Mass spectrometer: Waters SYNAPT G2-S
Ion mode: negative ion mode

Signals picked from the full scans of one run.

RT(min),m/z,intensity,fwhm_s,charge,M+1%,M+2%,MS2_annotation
13.77,579.0604,1.6e3,21,-,-,-,
13.77,391.2323,1.2e3,25,-,-,-,
13.77,507.2727,1.0e3,46,-,-,-,
13.80,873.5423,1.2e3,27,-,-,-,
13.80,329.2475,1.1e3,47,-,-,-,
13.80,839.4822,1.1e3,40,-,-,-,
13.86,850.5552,1.3e5,32,1,49,14,PC 38:6; C46H80NO8P [M+HCOO]-
13.86,552.2473,3.8e4,48,-,-,-,
13.86,790.5344,2.9e4,45,1,50,16,C45H78NO8P [M-H]-
13.86,876.5706,1.3e4,42,1,54,20,PC 40:7; C48H82NO8P [M+HCOO]-
13.86,279.2324,9.5e3,7,-,-,-,
13.86,922.4851,9.4e3,30,1,53,23,
13.86,377.2715,9.1e3,87,-,-,-,
13.86,918.5420,5.1e3,27,1,50,16,
13.86,728.4500,4.1e3,52,-,-,-,
13.86,900.5547,2.7e3,11,1,42,-,
13.86,717.5671,2.5e3,49,-,-,-,
13.86,331.2665,1.9e3,40,-,-,-,
13.86,789.2908,1.8e3,46,1,55,-,
13.86,840.5277,1.7e3,43,1,59,-,
13.86,751.5009,1.5e3,51,-,-,-,
13.86,851.6028,1.4e3,45,-,-,-,
13.86,730.4519,1.4e3,49,1,43,-,
13.86,990.4707,1.2e3,32,1,52,-,
13.86,871.5481,9.9e2,32,-,-,-,
13.86,527.2873,9.7e2,56,-,-,-,
13.89,926.5699,2.2e3,19,1,54,-,
13.89,948.4990,1.3e3,15,1,62,-,
13.89,481.2826,1.3e3,67,-,-,-,
13.89,805.6021,9.9e2,19,-,-,-,
13.92,816.5492,3.5e3,55,1,58,-,
13.96,822.5242,2.7e3,49,1,60,-,
13.96,1070.7023,1.1e3,23,1,96,-,
13.96,793.5461,1.0e3,47,-,-,-,
13.99,265.1476,1.2e5,25,1,12,3,C12H26O4S [M-H]-
13.99,551.2451,9.0e4,48,-,-,-,
13.99,431.1518,2.1e4,52,-,-,-,
13.99,295.1577,6.9e3,23,1,16,52,
13.99,381.2301,2.5e3,36,-,-,-,
13.99,333.1341,2.1e3,25,-,-,-,
